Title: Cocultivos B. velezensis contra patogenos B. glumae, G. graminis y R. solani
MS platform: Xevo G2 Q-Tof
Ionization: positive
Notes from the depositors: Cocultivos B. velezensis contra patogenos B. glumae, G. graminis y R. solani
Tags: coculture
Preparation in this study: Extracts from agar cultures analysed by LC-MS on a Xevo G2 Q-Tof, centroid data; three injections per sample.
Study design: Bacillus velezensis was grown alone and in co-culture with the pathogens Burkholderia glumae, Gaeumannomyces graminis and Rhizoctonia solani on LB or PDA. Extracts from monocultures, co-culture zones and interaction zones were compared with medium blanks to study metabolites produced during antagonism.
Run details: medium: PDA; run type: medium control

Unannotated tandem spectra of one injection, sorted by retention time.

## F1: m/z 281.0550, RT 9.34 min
67.0553	4
81.0716	5
83.0899	6
95.0899	6
130.1192	5
176.9823	10
178.9657	6
179.0047	9
179.9675	8
191.0030	8
192.9796	6
194.9657	5
194.9909	4
205.0174	23
206.0202	4
207.0020	7
207.0349	5
220.9597	6
222.9379	13
248.9927	100
249.9915	8
250.9739	21
251.9731	6
252.9496	10
265.0237	26
266.0196	6
266.0363	4
267.0047	8

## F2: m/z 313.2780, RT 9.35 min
73.0488	9
95.0894	3
147.0700	3
162.0973	4
179.0021	3
191.0045	35
192.0074	3
192.9843	8
203.0038	3
205.0213	12
206.0193	2
207.0348	39
208.0367	10
209.0166	7
225.0484	2
248.9933	100
249.9922	17
250.9761	19
250.9945	4
265.0241	54
266.0234	7
267.0025	5
267.0165	2
281.0546	15
282.0520	6

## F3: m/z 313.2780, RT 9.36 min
73.0494	12
95.0893	3
147.0743	2
161.0960	3
162.1034	3
178.9669	3
179.0051	4
191.0047	35
192.0087	3
192.9825	7
193.0062	3
205.0199	13
207.0352	39
208.0347	5
209.0173	6
222.9369	3
225.0425	2
248.9924	100
249.9933	15
250.9748	23
251.9706	3
252.9550	4
265.0226	48
266.0246	12
267.0138	7
268.0011	2
281.0551	24
282.0553	2

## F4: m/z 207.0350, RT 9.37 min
62.9904	8
63.9920	9
72.0497	18
78.0017	19
78.9867	100
79.9899	6
83.0528	7
91.0610	6
98.9652	5
100.0319	7
102.0417	6
107.0763	5
120.0440	6
120.9716	6
124.0945	6
132.0516	7
146.0657	32
148.0577	8
150.0613	6
166.1028	6
173.0839	6
176.0645	6
178.0886	5
191.0058	5

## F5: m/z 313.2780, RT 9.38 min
73.0493	15
81.0737	3
95.0859	3
147.0759	2
161.0961	3
164.9889	3
178.9674	3
179.0038	3
191.0032	34
192.0046	6
192.9832	15
205.0197	21
207.0358	53
208.0407	3
209.0153	4
210.0101	3
225.0476	5
248.9926	100
249.9960	12
250.9772	22
251.9724	3
252.9580	5
265.0236	53
266.0229	10
267.0071	4
281.0554	22
282.0523	4
283.0647	2

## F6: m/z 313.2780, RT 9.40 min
73.0501	18
88.0776	7
95.0880	10
107.0607	7
149.0447	6
162.1002	5
191.0032	43
192.0095	12
192.9831	11
193.9820	4
205.0201	19
206.0188	6
207.0369	51
208.0371	11
209.0221	5
210.0085	4
224.9447	7
225.0477	6
248.9918	100
249.9916	19
250.0915	5
250.9798	40
251.9738	4
252.9529	4
265.0242	44
266.0245	12
281.0548	21
283.0512	5

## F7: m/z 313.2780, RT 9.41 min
73.0503	18
88.0776	18
95.0851	6
117.0197	5
131.0504	6
135.0456	5
162.1040	9
178.9653	9
179.0033	8
191.0035	51
191.9989	12
192.9836	22
193.9795	5
203.0048	9
205.0136	5
205.0258	16
207.0366	38
208.0402	12
225.0399	10
248.9916	100
249.9925	19
250.9741	15
253.9458	8
265.0240	54
267.0153	13
281.0556	23
282.0546	6
283.0529	11

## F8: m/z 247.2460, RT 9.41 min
79.0599	6
83.0853	4
91.0499	14
93.0699	24
94.0625	5
107.0666	8
107.0951	11
118.9989	15
124.0892	97
125.0979	5
132.9046	11
148.9659	6
149.0237	5
165.0013	7
175.9681	20
190.0002	5
190.0743	9
191.0050	100
191.9926	29
192.0117	7
192.9908	9
193.9915	4
197.0998	5
207.0334	18
207.0448	7
208.0460	8
209.0294	22
225.0381	4

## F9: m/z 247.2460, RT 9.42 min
67.0372	44
79.0586	6
79.0862	9
91.0609	11
93.0729	26
109.1085	7
112.9938	6
118.9982	11
124.0899	100
125.0896	22
130.9959	15
133.0182	6
148.0905	13
149.0873	8
149.9087	15
160.9527	14
164.9810	33
176.9838	22
191.0049	77
192.0042	10
192.0180	24
192.9845	29
207.0362	54
209.0169	9
209.0375	20
211.0103	7
225.0442	6
232.0768	6

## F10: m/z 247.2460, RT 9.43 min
51.9684	11
67.0598	5
78.0462	5
79.0576	5
83.0633	5
95.0846	5
107.0621	9
107.0862	5
120.9923	5
123.1183	5
124.0899	100
125.0984	13
141.0707	6
146.9826	5
148.0952	8
149.0948	5
151.1289	5
162.9704	6
165.1112	5
176.0680	7
176.9850	6
188.9433	8
191.0029	48
192.0076	5
207.0329	28
208.0386	9
209.0254	5
209.0402	7

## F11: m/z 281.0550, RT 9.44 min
67.0557	46
69.0718	58
79.0567	64
81.0761	28
83.0513	22
83.0879	67
86.0633	22
86.0997	23
91.0574	51
92.0616	15
93.0724	100
95.0879	67
96.0923	19
97.0683	34
97.1029	61
98.1066	11
100.0787	30
109.1057	16
111.0865	58
114.0967	11
121.1046	49
137.1354	23
149.1425	11
151.0263	12
240.2756	25
248.9908	37
249.9950	11
252.9521	13

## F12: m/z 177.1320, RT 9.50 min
65.0430	5
77.0417	31
78.0456	6
79.0559	14
91.0572	100
92.0598	8
93.0734	6
103.0569	18
104.0633	6
105.0728	42
107.0516	17
109.1050	4
115.0566	30
116.0632	9
117.0729	29
118.0787	7
119.0876	55
120.0943	4
121.0680	7
122.0776	17
128.0635	13
129.0696	14
131.0885	6
133.1079	11
134.1165	8
135.0838	8
137.0959	7
147.0842	5

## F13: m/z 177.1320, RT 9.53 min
77.0068	5
77.0429	18
79.0598	5
91.0572	100
92.0648	8
93.0681	10
100.0229	5
103.0512	4
104.0576	6
104.0691	6
105.0713	57
107.0512	15
108.0556	4
115.0566	44
117.0735	25
118.0391	7
118.0692	5
119.0887	42
120.0948	7
122.0773	31
128.0560	5
129.0735	23
131.0831	4
133.1074	10
135.0822	9
137.1034	11
145.0712	10
161.0999	5

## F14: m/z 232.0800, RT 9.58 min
105.0359	4
126.0314	5
150.0457	3
151.0572	49
152.0642	7
175.0567	5
176.0652	100
177.0702	33
178.0773	6
199.2182	3
201.0625	9
202.0654	16
203.0763	68
204.0817	25
232.0783	8

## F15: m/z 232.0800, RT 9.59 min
77.0419	2
105.0360	3
126.0360	6
150.0473	7
151.0564	46
152.0645	8
154.0300	3
175.0576	4
176.0647	100
177.0701	38
178.0717	7
179.0684	2
201.0592	3
202.0675	17
203.0761	67
204.0825	27
205.0870	3
232.0794	10

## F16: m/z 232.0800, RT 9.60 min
105.0368	2
126.0359	3
150.0512	6
151.0569	31
152.0613	7
175.0540	5
176.0651	100
177.0700	40
178.0748	7
201.0581	3
202.0692	10
203.0766	64
204.0828	26
205.0849	4
232.0787	12

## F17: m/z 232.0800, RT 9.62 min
77.0412	3
105.0338	2
126.0366	4
150.0475	4
151.0570	36
152.0622	7
175.0572	4
176.0650	100
177.0698	42
178.0744	5
201.0620	6
202.0681	11
203.0764	62
204.0829	23
205.0853	4
232.0786	11

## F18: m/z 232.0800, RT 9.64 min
77.0409	2
105.0356	2
126.0351	7
150.0495	6
151.0575	38
152.0613	6
163.0537	3
175.0574	8
176.0652	100
177.0699	44
178.0757	7
201.0594	6
202.0675	16
203.0764	76
204.0831	34
205.0864	3
232.0786	16

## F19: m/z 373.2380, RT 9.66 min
86.0570	7
88.0550	5
88.0794	5
91.0605	21
92.0575	16
95.0487	4
105.9560	4
106.0872	25
107.0928	11
119.0888	5
121.0996	10
127.0937	8
179.0316	7
193.1027	6
194.9841	4
247.1302	5
267.9949	6
270.2971	4
275.8433	4
325.0751	5
355.1877	4
373.2331	100

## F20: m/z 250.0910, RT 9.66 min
77.0412	10
105.0359	17
129.0393	3
151.0566	30
152.0617	9
175.0616	2
176.0649	90
177.0707	56
178.0783	24
179.0860	3
201.0637	4
202.0688	9
203.0755	100
204.0815	65
205.0911	4
232.0798	9

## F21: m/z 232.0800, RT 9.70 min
78.0421	6
91.0568	5
95.0771	10
105.0426	9
105.0799	4
124.0936	4
124.8688	6
148.1248	4
149.0454	10
150.0470	6
151.0544	53
152.0724	4
173.1122	4
176.0656	100
177.0691	34
188.0621	5
196.0883	6
201.0662	19
202.0637	22
203.0746	54
204.0838	45
232.0807	31

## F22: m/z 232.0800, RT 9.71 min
77.0465	7
82.0532	6
83.0522	5
91.0543	19
93.0695	6
96.0853	5
124.0863	11
131.0938	5
145.0947	7
147.1190	5
148.1291	6
151.0575	55
151.8672	6
152.0634	12
153.0632	6
173.0787	5
176.0441	4
176.0651	100
177.0683	57
190.1038	6
190.1590	5
201.0692	5
201.0949	14
202.0657	11
203.0761	75
204.0816	26
205.0890	5

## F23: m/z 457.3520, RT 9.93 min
55.0580	4
83.0908	2
88.0527	2
95.0896	2
105.9565	2
116.0604	3
139.0730	2
174.1228	2
197.0516	2
213.1962	2
244.2065	2
278.0872	2
288.0954	2
306.0958	2
311.2963	3
334.9611	2
359.8207	2
382.1291	2
396.1605	2
398.8314	2
457.3524	100

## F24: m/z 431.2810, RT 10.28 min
71.0879	2
72.0808	2
73.0533	2
91.0617	3
120.9803	4
130.0703	1
130.9615	2
131.0751	2
138.9916	8
149.0266	3
154.9954	2
184.9706	2
191.9859	2
209.0512	1
215.1888	2
235.1306	1
242.0437	3
247.1385	3
287.1637	26
288.0227	2
288.1728	5
301.2128	1
315.1394	2
326.9616	5
336.8727	1
376.0600	2
389.8856	1
431.2812	100

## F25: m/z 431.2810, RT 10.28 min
91.0574	4
109.0989	2
111.1139	1
120.9847	2
138.9899	3
139.9978	1
155.9862	1
157.1081	1
179.0839	1
181.0225	1
206.2071	1
229.1192	1
248.1691	1
255.0757	1
261.1137	1
270.1586	1
287.1635	39
288.1740	3
326.9725	1
327.9702	1
371.3166	1
385.4765	1
414.3366	1
415.4602	1
420.2463	1
431.2823	100

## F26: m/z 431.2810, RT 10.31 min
229.1178	4
263.1256	1
287.1643	32
288.1682	8
326.9579	2
431.2805	100

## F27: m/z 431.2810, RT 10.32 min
91.0567	4
131.0859	1
138.9917	1
229.1225	3
247.1392	1
253.1992	1
287.1651	27
288.1687	4
290.1770	1
431.2834	100

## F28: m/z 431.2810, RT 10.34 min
91.0558	3
120.9835	1
131.0795	2
138.9968	1
158.9518	1
229.1269	3
230.1274	2
287.1683	41
288.1705	4
300.0444	1
326.9730	1
354.9691	1
431.2833	100

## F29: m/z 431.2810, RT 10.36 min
91.0568	2
109.0337	1
120.9825	2
138.9932	2
139.9817	1
145.0704	1
149.0295	2
150.0294	1
227.2665	1
229.1246	2
246.1362	3
266.0847	1
270.2881	1
287.1669	31
287.2828	1
288.1750	6
326.9738	1
344.8616	1
431.2814	100

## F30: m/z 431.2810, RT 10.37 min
121.9711	2
138.9846	1
149.0246	9
150.0338	1
192.9187	1
229.1212	3
252.0707	1
266.0838	3
267.0952	1
274.0627	2
284.0515	1
286.0338	1
287.1654	42
288.1670	5
300.0414	2
302.0688	2
394.3021	2
431.2804	100

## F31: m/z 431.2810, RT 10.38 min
82.0696	4
91.0532	2
119.0917	2
120.9834	7
130.0708	2
138.9893	2
149.0280	21
157.0253	2
173.0503	2
200.0801	2
229.1199	2
238.0931	3
245.1137	2
252.0752	4
255.2505	1
266.0838	18
267.1048	2
274.0358	4
287.1657	28
288.1735	7
289.1720	2
300.0453	3
302.0554	3
304.0398	2
305.1284	2
313.2792	4
330.0989	3
431.2813	100

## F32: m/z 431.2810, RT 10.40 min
120.9791	6
122.0659	3
138.9923	6
143.0479	3
149.0278	42
149.0526	5
161.0096	4
194.0652	4
224.0805	4
224.1619	3
229.1261	3
239.1053	5
244.0386	3
252.0691	10
253.0735	5
258.0304	3
266.0898	4
267.0848	7
274.0739	5
286.0365	5
287.1674	44
288.0342	3
301.0706	3
302.0733	9
304.0632	3
332.0921	3
365.0225	6
431.2809	100

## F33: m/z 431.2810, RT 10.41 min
93.0336	3
120.9802	4
132.0881	3
138.9936	12
140.9968	4
149.0288	54
150.0258	8
154.0497	5
166.0720	3
168.0662	3
173.1349	3
210.0952	3
231.1378	3
238.0869	7
247.1252	4
252.0651	5
266.0850	6
274.0198	4
286.0323	8
287.0252	3
287.1649	44
288.1656	7
300.0440	6
301.0486	12
302.0606	11
303.0510	3
330.0970	3
431.2819	100

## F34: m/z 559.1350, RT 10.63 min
559.1373	100
559.2072	1
559.2454	1
559.5384	1

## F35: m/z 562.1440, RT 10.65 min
147.0640	1
318.3318	1
460.9744	1
482.1543	2
488.0963	1
562.1364	100

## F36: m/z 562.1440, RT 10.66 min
210.0089	95
242.1022	91
462.5199	80
503.3458	87
550.7589	100

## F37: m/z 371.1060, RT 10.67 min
73.0494	57
74.0507	4
133.0157	10
147.0678	5
149.0488	7
205.0207	3
206.9990	2
207.0358	7
222.9414	8
248.9927	27
249.9913	4
250.9719	95
251.9718	19
252.9557	28
253.9515	4
254.9344	6
265.0239	23
266.0236	3
267.0042	100
268.0047	20
268.9914	24
269.9851	3
281.0549	22
282.0534	4
283.0506	2
285.0146	2

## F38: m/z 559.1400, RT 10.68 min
559.1376	100
559.2114	1
559.3898	1

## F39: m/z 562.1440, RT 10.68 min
155.0842	100
313.1224	34
337.1772	49
441.8068	42
451.6597	33
480.3438	41
482.7830	64
530.4022	46
551.5045	59

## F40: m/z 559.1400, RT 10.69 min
207.0298	1
208.0265	1
559.1353	100

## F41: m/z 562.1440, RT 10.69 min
73.0516	1
119.0888	1
125.0631	1
140.9716	1
150.0969	1
174.1315	1
259.9299	4
320.2162	1
333.1274	1
334.1943	1
365.8253	1
398.2368	1
401.4292	2
430.8799	3
503.2945	1
562.1386	100

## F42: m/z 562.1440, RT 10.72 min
71.0875	2
82.0789	2
91.0655	3
95.0855	2
99.0425	7
105.0748	3
121.0697	2
123.1191	2
215.1287	3
238.1612	10
248.0774	3
249.8176	3
250.1888	3
271.2523	4
274.1876	2
280.2643	5
287.1669	2
289.0560	3
309.1725	3
312.1678	2
339.1735	3
359.2006	2
378.2153	3
415.2667	2
416.2408	2
474.2853	2
553.2742	2
562.1384	100

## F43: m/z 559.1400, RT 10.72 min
212.9986	1
228.0348	1
270.2555	1
441.0299	1
443.3593	1
491.6567	1
559.1371	100

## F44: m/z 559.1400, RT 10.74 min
89.0601	1
114.0940	1
137.0658	1
147.1151	1
172.0683	1
174.1259	1
177.1076	1
186.0835	1
202.1412	1
207.0316	1
209.1557	1
218.0789	1
237.2458	1
242.0894	1
268.1078	1
270.9830	1
289.1714	1
319.1491	1
348.1891	1
375.3296	1
378.2182	1
385.1983	1
439.7477	1
443.3009	1
485.9691	1
525.2883	1
549.2983	2
559.1371	100

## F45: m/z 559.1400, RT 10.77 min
72.0586	2
86.0667	2
89.0658	3
167.0375	2
193.1616	3
196.1801	2
199.1531	2
237.2831	4
242.2121	2
245.9137	2
282.8820	2
283.1697	2
319.8080	2
327.1441	2
382.2755	2
387.2997	3
428.2313	5
455.0981	2
470.2687	2
472.3341	2
501.3835	2
518.3919	2
545.9263	2
559.1403	100

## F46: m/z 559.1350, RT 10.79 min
99.0454	3
99.0893	4
109.1009	4
115.0562	3
198.1220	3
210.1861	3
211.0292	3
217.1907	4
232.1559	7
243.0156	10
264.1967	4
270.9952	3
283.0402	4
350.9864	3
400.2666	3
439.3409	4
514.4130	5
518.7728	4
559.1368	100

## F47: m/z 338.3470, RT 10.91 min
55.0580	9
67.0567	29
69.0725	61
71.0898	12
77.0433	10
79.0573	40
81.0728	73
83.0514	13
83.0879	100
85.1046	11
91.0572	26
93.0726	83
95.0889	92
96.0859	10
97.0670	27
97.1035	77
98.1036	11
100.0780	35
107.0883	51
109.1032	35
111.0828	31
111.1167	12
114.0940	32
121.1053	44
123.1205	14
125.0997	17
135.1197	26
149.1352	18

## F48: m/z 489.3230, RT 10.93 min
129.0312	1
287.1659	11
288.1685	2
303.1615	1
305.1849	1
345.2083	45
346.2093	7
347.2170	1
489.3244	100

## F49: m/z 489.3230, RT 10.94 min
172.0883	2
287.1660	9
288.1703	1
303.1608	2
345.2085	37
346.2129	4
489.3229	100

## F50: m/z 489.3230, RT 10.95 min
91.0573	1
245.1084	1
287.1642	12
288.1687	1
303.1618	2
345.2067	41
346.2101	9
347.2179	1
489.3242	100

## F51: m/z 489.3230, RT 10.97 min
256.1203	1
287.1662	9
303.1638	2
345.2074	41
346.2115	10
489.3238	100
